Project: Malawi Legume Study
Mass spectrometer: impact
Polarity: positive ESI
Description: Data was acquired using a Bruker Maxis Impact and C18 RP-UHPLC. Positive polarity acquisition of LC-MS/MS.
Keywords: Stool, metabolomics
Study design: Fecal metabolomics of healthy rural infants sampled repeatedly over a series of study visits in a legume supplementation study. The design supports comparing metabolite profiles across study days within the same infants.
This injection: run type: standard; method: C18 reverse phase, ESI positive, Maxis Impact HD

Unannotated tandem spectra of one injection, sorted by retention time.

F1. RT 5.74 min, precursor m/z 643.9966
644.0061: 100.0, 639.5250: 11.8, 632.2660: 10.4, 622.4360: 7.3, 579.9625: 9.2, 579.3231: 8.4, 553.5492: 7.6, 545.5198: 9.5, 543.3547: 7.6, 467.0331: 7.6, 435.4423: 7.0, 361.9420: 9.5, 320.0866: 7.0, 317.0608: 7.0, 230.1059: 6.7, 218.9023: 6.7, 207.0036: 7.3, 159.1007: 9.2

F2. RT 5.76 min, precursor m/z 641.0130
641.0112: 52.3, 637.1970: 52.3, 622.2551: 52.3, 608.9450: 56.8, 584.4585: 56.8, 508.9228: 88.6, 493.8919: 100.0, 458.1631: 61.4, 369.2583: 59.1, 365.2064: 65.9, 341.0398: 56.8, 309.9427: 70.5, 242.9309: 59.1, 233.0655: 54.5, 220.0956: 56.8, 210.1252: 79.5, 161.0608: 84.1, 124.0812: 77.3

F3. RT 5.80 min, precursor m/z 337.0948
335.1975: 46.4, 331.2020: 46.4, 320.9903: 61.0, 303.8930: 43.9, 293.1397: 53.7, 279.1578: 65.8, 264.9614: 56.1, 264.2864: 100.0, 264.0847: 61.0, 249.1803: 56.1, 242.0428: 100.0, 237.0132: 70.8, 233.1112: 41.5, 227.0555: 43.9, 224.0196: 43.9, 196.0872: 73.2, 180.0209: 80.5, 97.0999: 58.5

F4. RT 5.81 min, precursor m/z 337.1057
337.1074: 100.0, 335.1331: 3.2, 326.9223: 3.1, 314.2038: 3.1, 297.6857: 5.1, 280.9207: 3.1, 277.7065: 4.6, 269.9913: 3.1, 265.1094: 3.1, 258.8638: 3.6, 237.1658: 5.4, 202.9880: 4.6, 193.9163: 4.1, 140.0722: 5.1, 123.0837: 4.2, 113.9632: 2.9

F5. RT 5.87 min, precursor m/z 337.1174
335.1898: 60.6, 330.9089: 66.6, 329.0744: 60.6, 287.9232: 78.8, 280.8756: 48.5, 277.2126: 81.8, 271.9550: 51.5, 268.0540: 60.6, 253.9477: 63.6, 249.0953: 66.6, 227.9134: 51.5, 225.8945: 100.0, 207.0950: 60.6, 204.0196: 84.9, 195.0481: 69.7, 158.0207: 78.8, 155.0467: 48.5, 84.9627: 72.7

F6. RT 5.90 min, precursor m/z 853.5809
853.5801: 100.0, 851.5791: 7.4, 827.0015: 7.1, 806.1716: 7.4, 779.7705: 7.1, 737.5114: 6.8, 731.3570: 8.2, 699.0052: 6.8, 687.5622: 6.5, 662.2182: 7.1, 619.1609: 6.8, 545.0629: 7.4, 458.5077: 6.8, 424.9370: 8.8, 289.1375: 8.5, 275.1158: 6.5, 157.9943: 8.8, 111.1225: 6.8

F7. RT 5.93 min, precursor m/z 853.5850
853.5864: 100.0, 851.6128: 2.8, 849.4908: 3.5, 815.0327: 3.9, 808.0081: 3.1, 792.0978: 2.9, 783.0381: 2.8, 769.0871: 2.6, 646.0800: 2.6, 645.0574: 5.0, 387.2238: 2.6, 375.0242: 4.3, 318.8599: 2.6, 318.0214: 4.2, 239.9674: 3.2, 220.0440: 3.1, 181.0112: 2.6, 128.9995: 3.0

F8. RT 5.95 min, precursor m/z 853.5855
853.5837: 100.0, 849.6469: 3.2, 813.3578: 2.5, 746.0498: 4.8, 689.6724: 2.8, 676.0342: 3.1, 622.0418: 2.5, 569.0645: 2.7, 509.5713: 2.6, 423.0060: 3.4, 387.0278: 2.7, 376.9169: 2.5, 316.0993: 2.5, 283.0219: 2.8, 275.0880: 3.0, 259.1518: 2.5, 184.0748: 2.6, 125.0975: 3.4

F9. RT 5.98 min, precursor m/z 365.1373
365.1411: 100.0, 363.2462: 8.8, 357.2289: 10.1, 341.0222: 7.0, 338.2107: 11.0, 330.0149: 8.2, 328.0188: 7.0, 327.1751: 7.0, 323.0350: 8.8, 321.1455: 7.0, 291.1489: 12.5, 279.0893: 9.1, 263.0487: 8.8, 246.9256: 7.9, 242.9503: 5.5, 200.9923: 7.9, 195.0884: 5.5, 117.9938: 8.5

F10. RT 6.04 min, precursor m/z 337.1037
337.1052: 100.0, 335.2357: 2.9, 331.0251: 2.4, 327.9986: 2.5, 319.1117: 2.9, 315.9080: 4.2, 315.0067: 2.3, 313.2042: 3.5, 312.9258: 2.5, 308.0969: 2.6, 297.2286: 2.4, 292.0820: 3.5, 273.1790: 2.4, 220.9653: 3.1, 173.1073: 3.3, 139.1137: 2.8, 136.9334: 4.2, 117.9998: 3.2

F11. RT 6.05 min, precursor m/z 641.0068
634.3430: 62.2, 618.0457: 59.5, 586.8784: 83.8, 509.5234: 78.4, 444.8429: 59.5, 439.0366: 67.6, 428.8027: 70.3, 413.0331: 54.1, 396.2824: 54.1, 394.9809: 73.0, 391.9066: 100.0, 354.3861: 89.2, 349.0218: 97.3, 290.3568: 64.9, 246.9882: 100.0, 180.9278: 83.8, 168.9831: 62.2, 89.0585: 62.2

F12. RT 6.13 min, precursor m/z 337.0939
335.2907: 46.0, 335.2256: 46.0, 335.1645: 36.0, 333.9821: 52.0, 333.3067: 36.0, 328.9213: 42.0, 303.1577: 42.0, 298.1552: 40.0, 244.8953: 34.0, 240.2547: 44.0, 231.0113: 36.0, 222.9530: 100.0, 222.1112: 46.0, 218.9051: 38.0, 201.0911: 46.0, 183.0163: 60.0, 161.1321: 60.0, 138.0635: 70.0

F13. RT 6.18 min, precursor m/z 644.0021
644.0106: 100.0, 602.0309: 11.0, 596.0056: 7.2, 594.0812: 8.8, 588.8764: 9.9, 572.0288: 8.3, 552.3854: 9.4, 531.3176: 7.2, 493.7295: 7.5, 483.2932: 13.5, 482.8605: 19.9, 470.3476: 6.9, 406.8684: 9.1, 370.7732: 10.2, 337.1058: 7.2, 279.1190: 9.4, 196.0623: 8.6, 76.9691: 8.3

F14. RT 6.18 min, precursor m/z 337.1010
337.1059: 100.0, 331.2297: 4.2, 313.9282: 4.8, 298.3376: 4.4, 297.9602: 4.8, 264.0368: 5.6, 261.0385: 4.6, 239.1261: 4.2, 227.0760: 9.2, 214.2068: 5.4, 207.0074: 5.6, 190.9586: 7.1, 127.1477: 5.0, 125.0197: 5.4, 115.0038: 4.8, 97.9901: 4.2

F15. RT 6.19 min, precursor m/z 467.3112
467.3095: 100.0, 465.2718: 7.7, 464.3059: 9.1, 440.7829: 6.9, 427.3035: 7.1, 401.8565: 11.5, 399.4471: 7.1, 399.1189: 6.6, 396.0313: 6.9, 392.4131: 11.3, 391.9843: 9.1, 385.1735: 8.5, 361.1371: 10.7, 324.9799: 7.4, 296.2330: 9.6, 292.9771: 9.3, 215.9986: 7.7, 168.0000: 7.1

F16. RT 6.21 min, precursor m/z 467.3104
467.3155: 100.0, 465.2492: 18.1, 464.7943: 8.7, 424.9893: 12.8, 424.9514: 10.4, 418.7165: 11.1, 405.1330: 8.7, 402.9474: 8.3, 385.2255: 9.0, 378.9283: 7.6, 367.0010: 8.0, 353.0099: 7.6, 283.0587: 7.6, 208.0300: 8.0, 201.0142: 8.0, 183.0715: 7.6, 163.0697: 9.0, 111.0243: 11.1

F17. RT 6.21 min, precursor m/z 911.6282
911.6265: 100.0, 891.7835: 8.7, 866.9839: 5.9, 838.9446: 6.2, 825.2171: 7.5, 779.0122: 6.2, 668.1746: 6.4, 608.8775: 6.7, 538.8697: 5.7, 507.2255: 5.4, 417.1549: 5.9, 391.9845: 6.9, 308.8549: 5.9, 305.0128: 5.4, 273.8290: 5.4, 269.3319: 21.1, 184.0713: 6.7, 177.0055: 6.4

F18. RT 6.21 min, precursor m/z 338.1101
338.1102: 100.0, 329.1377: 17.9, 311.1347: 15.4, 299.0632: 12.3, 295.0255: 16.0, 294.9674: 14.2, 292.1111: 33.3, 288.9930: 13.6, 287.1075: 23.4, 276.9590: 14.2, 258.0400: 13.6, 248.9114: 21.6, 235.9075: 14.2, 220.2067: 17.3, 159.0074: 10.5, 144.8138: 21.0, 124.0784: 16.7, 93.0689: 15.4

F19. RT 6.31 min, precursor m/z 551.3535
551.3563: 100.0, 549.4019: 42.9, 549.0495: 34.3, 523.0143: 45.7, 493.1855: 41.4, 485.9886: 35.7, 428.9425: 41.4, 425.2128: 40.0, 401.2894: 32.9, 388.9002: 37.1, 374.8820: 32.9, 329.9697: 32.9, 289.8721: 31.4, 283.0199: 40.0, 263.0214: 47.1, 205.0348: 41.4, 200.7820: 60.0, 145.0107: 37.1

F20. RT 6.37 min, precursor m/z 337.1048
337.1086: 100.0, 335.3136: 3.6, 331.2146: 2.5, 329.9774: 2.9, 321.1982: 2.4, 315.1819: 3.8, 312.0523: 3.7, 294.0670: 3.2, 276.9730: 2.5, 270.9197: 2.0, 261.1371: 3.6, 185.0139: 2.5, 179.0667: 3.8, 113.0323: 5.3

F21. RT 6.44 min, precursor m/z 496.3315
496.3345: 100.0, 494.3294: 11.5, 484.4449: 6.4, 476.2163: 6.2, 429.2735: 6.2, 387.2744: 5.9, 372.9384: 6.2, 355.6608: 9.1, 348.0098: 6.4, 343.1437: 7.2, 335.0188: 6.2, 327.1312: 7.8, 313.2809: 16.9, 310.9937: 7.0, 222.9415: 7.2, 214.7772: 6.2, 186.1265: 6.2, 174.9975: 8.3

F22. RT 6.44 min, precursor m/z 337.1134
335.2688: 88.5, 335.1920: 65.4, 276.1749: 92.3, 273.0132: 80.8, 260.9600: 100.0, 236.8751: 76.9, 235.9310: 92.3, 221.0197: 88.5, 211.0655: 61.5, 174.9930: 61.5, 80.9477: 84.6

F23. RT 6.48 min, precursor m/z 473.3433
473.3427: 100.0, 470.0633: 8.0, 421.0408: 5.1, 416.0036: 5.3, 413.1839: 6.9, 403.0274: 5.7, 400.1229: 5.7, 396.7653: 5.5, 382.0281: 5.5, 343.0123: 7.2, 307.0805: 6.1, 306.0602: 5.9, 304.6835: 6.1, 263.1884: 5.5, 251.0524: 5.3, 220.9377: 5.7, 184.9642: 5.3, 117.0935: 7.2

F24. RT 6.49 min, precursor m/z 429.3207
429.3191: 100.0, 427.2966: 11.2, 403.2657: 5.5, 391.6708: 8.1, 364.9123: 9.5, 357.2177: 5.2, 329.1650: 6.1, 274.1009: 6.9, 267.0621: 5.8, 266.1450: 7.2, 262.8810: 5.2, 211.0199: 8.6, 191.0617: 5.2, 190.9521: 6.1, 177.0076: 7.5, 176.0166: 10.1, 163.0762: 7.5, 136.0716: 9.2

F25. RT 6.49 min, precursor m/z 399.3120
399.3073: 100.0, 387.0042: 12.8, 378.0117: 15.9, 373.9545: 11.8, 371.9466: 8.3, 366.9992: 10.7, 357.0015: 14.2, 353.1329: 8.3, 346.1932: 10.0, 343.2279: 15.2, 310.3096: 10.0, 305.9855: 12.5, 301.2537: 13.8, 289.8167: 11.1, 283.0607: 9.7, 212.9120: 10.4, 156.0931: 12.1, 117.9614: 8.3

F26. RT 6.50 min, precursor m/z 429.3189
429.3187: 100.0, 404.2170: 3.0, 395.1600: 3.6, 382.0031: 3.7, 376.0313: 4.6, 304.9042: 4.0, 283.0992: 2.8, 279.1443: 2.8, 277.0550: 3.9, 251.0189: 3.7, 226.9557: 3.1, 226.9318: 2.8, 201.1640: 3.4, 177.1184: 3.0, 175.1317: 3.6, 161.0055: 3.3, 158.9705: 2.8, 133.0856: 3.0

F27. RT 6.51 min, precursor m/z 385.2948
385.2964: 100.0, 366.2934: 6.6, 364.8953: 5.1, 345.0984: 8.1, 340.0144: 6.9, 337.1880: 4.6, 336.1844: 4.6, 326.9956: 8.4, 269.0083: 4.3, 262.9547: 6.1, 247.0779: 6.9, 245.1118: 4.6, 217.9121: 5.3, 206.9273: 6.6, 200.0668: 13.0, 190.0936: 6.9, 172.9525: 6.4, 117.0928: 4.3

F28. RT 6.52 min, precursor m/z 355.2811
355.2787: 100.0, 348.7156: 8.2, 342.9914: 9.9, 338.3409: 7.5, 331.2939: 8.5, 312.0411: 11.9, 311.7921: 6.8, 302.1064: 6.8, 290.1729: 8.2, 252.0465: 8.8, 238.9907: 5.4, 233.0703: 7.5, 167.0194: 8.8, 156.0443: 8.2, 117.0701: 6.8, 106.0876: 9.9

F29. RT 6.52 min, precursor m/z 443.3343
443.3345: 100.0, 441.1925: 6.6, 423.0601: 5.8, 421.6871: 8.4, 412.4378: 8.2, 391.6913: 6.8, 383.9691: 10.0, 372.9691: 8.7, 365.1751: 5.8, 355.1855: 5.8, 279.9763: 7.1, 257.2333: 6.3, 249.9043: 6.1, 222.9720: 7.1, 221.0825: 6.6, 175.1385: 6.1, 173.0176: 7.4, 149.0466: 6.1

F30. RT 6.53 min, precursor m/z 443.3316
443.3382: 100.0, 441.2531: 7.0, 440.0620: 4.3, 399.1937: 8.7, 387.1017: 9.4, 360.0378: 5.1, 344.8505: 4.8, 330.7003: 7.7, 324.3274: 4.6, 297.1316: 4.8, 257.0474: 4.8, 247.2087: 5.1, 239.2213: 6.3, 218.9426: 5.1, 207.0569: 4.3, 175.9484: 8.5, 117.9646: 10.4, 80.9455: 12.3

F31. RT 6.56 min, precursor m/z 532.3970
505.0223: 50.0, 504.0996: 88.6, 475.0486: 100.0, 468.9566: 50.0, 457.4387: 52.3, 456.0470: 56.8, 394.8695: 59.1, 393.1095: 77.3, 392.9949: 54.5, 344.0342: 56.8, 341.2820: 52.3, 334.8949: 56.8, 298.9655: 59.1, 268.1252: 52.3, 246.9697: 56.8, 237.0264: 63.6, 182.9108: 70.5, 150.8969: 52.3

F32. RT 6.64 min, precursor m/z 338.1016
336.1310: 100.0, 334.0308: 23.2, 318.8846: 26.8, 316.8895: 29.1, 307.0024: 18.6, 300.8868: 25.6, 274.1395: 38.4, 259.9860: 30.2, 210.9365: 39.5, 196.8748: 19.8, 167.0188: 32.6, 125.0214: 46.5

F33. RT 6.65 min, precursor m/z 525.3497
525.3513: 100.0, 522.8520: 8.3, 522.6000: 15.4, 522.3305: 8.1, 508.3104: 7.8, 421.2766: 13.0, 418.2655: 7.1, 354.2898: 8.3, 342.3039: 12.2, 342.2408: 9.3, 341.3094: 62.4, 270.0057: 6.8, 242.2895: 8.8, 198.9738: 8.3, 173.0258: 6.8, 155.0103: 12.7, 106.0522: 12.2, 88.0400: 28.9

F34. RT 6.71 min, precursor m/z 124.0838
124.0871: 100.0, 99.9450: 5.3, 84.9577: 5.0

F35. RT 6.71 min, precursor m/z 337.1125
335.2287: 69.0, 329.9548: 89.7, 317.1684: 75.9, 310.3519: 72.4, 298.2715: 75.9, 292.9561: 62.1, 277.2212: 62.1, 265.1382: 55.2, 256.1225: 75.9, 204.9685: 62.1, 201.1652: 100.0, 194.9137: 89.7, 191.0149: 82.8, 186.9936: 69.0, 174.9243: 75.9, 173.0770: 89.7, 109.0986: 72.4

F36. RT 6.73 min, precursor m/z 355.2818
355.2807: 100.0, 353.0377: 7.6, 350.3235: 8.9, 349.3138: 12.8, 331.3037: 25.7, 331.2625: 9.5, 307.8302: 15.1, 295.2633: 7.2, 279.1314: 12.5, 270.0531: 13.8, 211.0663: 7.2, 196.0404: 8.6, 176.9538: 9.5, 99.9779: 8.2, 95.0764: 7.6, 94.0394: 10.5, 90.9729: 8.2, 75.0244: 15.1

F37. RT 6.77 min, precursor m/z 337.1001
335.1478: 53.1, 335.0193: 50.0, 310.8651: 56.2, 292.1264: 53.1, 291.2112: 87.5, 283.1157: 93.8, 282.9823: 71.9, 278.8908: 68.8, 276.8816: 71.9, 267.1153: 62.5, 231.1875: 81.2, 219.0674: 100.0, 179.1459: 50.0, 137.0932: 50.0

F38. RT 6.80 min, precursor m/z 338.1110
338.1101: 100.0, 336.2236: 25.3, 336.1125: 48.3, 336.0546: 22.0, 335.1573: 27.5, 335.0591: 20.9, 319.1715: 30.8, 312.9457: 17.6, 303.0936: 26.4, 283.1346: 20.9, 266.1748: 22.0, 243.0298: 19.8, 231.0121: 31.9, 193.9066: 26.4, 177.0834: 23.1, 174.9946: 30.8, 131.1654: 23.1, 131.0902: 19.8

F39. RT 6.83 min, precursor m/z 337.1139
315.0937: 47.4, 309.1618: 52.6, 295.1969: 52.6, 277.2131: 71.0, 270.8809: 55.2, 251.0728: 55.2, 225.2088: 52.6, 223.0901: 71.0, 193.0683: 57.9, 142.9559: 50.0, 142.1226: 47.4, 139.0728: 47.4, 136.0047: 47.4, 123.1151: 65.8, 120.0793: 47.4, 97.0651: 100.0

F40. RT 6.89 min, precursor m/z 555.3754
555.3810: 100.0, 553.6375: 26.5, 552.5937: 31.3, 532.3596: 26.5, 507.1901: 30.1, 505.1405: 32.5, 500.2153: 31.3, 487.0340: 27.7, 470.3195: 26.5, 424.2180: 36.2, 384.8685: 31.3, 368.8262: 28.9, 268.1055: 44.6, 246.9974: 34.9, 217.0883: 31.3, 172.9628: 28.9, 163.0270: 27.7, 117.0903: 31.3

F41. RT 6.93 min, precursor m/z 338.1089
338.1111: 100.0, 336.1214: 73.3, 335.7566: 36.2, 326.3405: 25.7, 317.0130: 26.7, 316.0084: 19.1, 298.0988: 18.1, 282.9663: 19.1, 275.0314: 26.7, 264.9237: 25.7, 263.9789: 19.1, 232.8828: 20.0, 184.8889: 23.8, 159.1301: 21.9, 147.9340: 22.8, 123.0788: 20.0

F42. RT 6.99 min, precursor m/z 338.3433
338.3475: 100.0, 336.1239: 5.1, 321.3124: 7.1, 314.6634: 6.6, 303.2982: 7.4, 284.1248: 5.1, 277.2160: 7.4, 270.0230: 5.6, 247.2445: 6.1, 241.9998: 4.8, 241.2435: 4.8, 240.2378: 6.9, 239.1029: 4.6, 236.9356: 9.7, 209.1912: 7.4, 133.9746: 7.6, 125.0937: 4.6, 121.1036: 4.8

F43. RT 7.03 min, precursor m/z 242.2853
242.2867: 100.0, 214.8938: 5.8, 210.0089: 6.1, 200.1155: 7.7, 163.0320: 8.0, 159.0824: 9.8, 137.1041: 10.1, 84.9591: 9.8

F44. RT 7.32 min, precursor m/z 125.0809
115.9641: 100.0, 102.9668: 71.9, 84.9616: 59.4, 84.0704: 62.5

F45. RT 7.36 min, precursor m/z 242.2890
227.1654: 62.0, 185.0391: 86.2, 85.0988: 93.1, 82.9450: 100.0

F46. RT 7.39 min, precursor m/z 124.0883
124.0864: 100.0, 116.9675: 3.6, 115.9591: 2.3, 109.0246: 3.9

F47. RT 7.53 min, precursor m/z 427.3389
427.3423: 100.0, 425.3589: 6.0, 425.3206: 7.5, 408.3096: 7.5, 398.8248: 6.0, 387.2323: 7.8, 379.1057: 8.4, 355.3398: 4.8, 344.1768: 5.1, 336.3242: 5.7, 287.0631: 5.1, 280.8210: 5.1, 252.8692: 7.8, 244.8453: 9.0, 216.9731: 6.0, 184.8877: 7.2, 121.1032: 6.0

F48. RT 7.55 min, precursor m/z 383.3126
383.3127: 100.0, 381.3420: 12.8, 366.3946: 9.3, 358.7813: 10.8, 358.2396: 6.4, 344.9887: 5.8, 338.3326: 4.9, 333.0408: 6.4, 328.8860: 4.7, 306.1631: 9.0, 292.2893: 9.6, 274.8982: 5.2, 247.1281: 5.5, 229.0653: 7.6, 206.0797: 9.9, 165.1208: 4.9, 139.9731: 7.0, 100.0742: 6.7

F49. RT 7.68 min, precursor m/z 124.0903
124.0871: 100.0, 115.9599: 5.8, 107.0570: 2.3

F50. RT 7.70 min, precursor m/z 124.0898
124.0873: 100.0, 116.9769: 4.1, 115.9643: 5.8, 101.9481: 6.8

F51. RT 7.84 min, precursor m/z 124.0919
116.9703: 82.6, 115.9636: 100.0

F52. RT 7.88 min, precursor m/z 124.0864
124.0873: 100.0, 116.9725: 4.1

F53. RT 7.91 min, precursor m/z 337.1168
335.2546: 82.4, 331.2135: 52.9, 318.2158: 76.5, 310.8453: 73.5, 308.2014: 47.1, 276.8676: 64.7, 270.7922: 61.8, 246.9030: 55.9, 225.8859: 64.7, 186.8809: 50.0, 184.8958: 100.0, 170.9698: 88.2, 140.0745: 47.1, 85.0265: 97.1

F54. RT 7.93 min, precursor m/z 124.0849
124.0871: 100.0, 84.9350: 2.6, 83.0583: 1.9

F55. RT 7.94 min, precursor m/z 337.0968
335.3002: 50.7, 335.1849: 24.6, 302.8073: 24.6, 291.1274: 40.6, 278.2457: 26.1, 238.9029: 42.0, 211.0296: 33.3, 184.8887: 100.0, 164.0453: 46.4, 132.9695: 27.5, 80.9465: 49.3

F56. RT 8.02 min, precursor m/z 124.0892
124.0864: 100.0, 116.9744: 1.3, 116.9443: 2.0, 115.9624: 5.0, 84.9558: 1.2

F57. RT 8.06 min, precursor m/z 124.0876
124.0868: 100.0, 116.9730: 3.5

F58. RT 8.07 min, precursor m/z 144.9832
144.9832: 35.3, 130.0581: 7.8, 123.9651: 4.8, 121.9668: 100.0, 119.9738: 5.4, 104.0484: 6.3

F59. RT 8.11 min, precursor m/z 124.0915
124.0876: 100.0, 116.9686: 7.4, 115.9680: 2.4, 84.0411: 2.5

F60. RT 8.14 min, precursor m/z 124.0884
124.0861: 100.0, 119.9578: 1.3, 116.9731: 0.9, 115.9631: 0.8, 84.8973: 1.2, 83.0646: 1.3
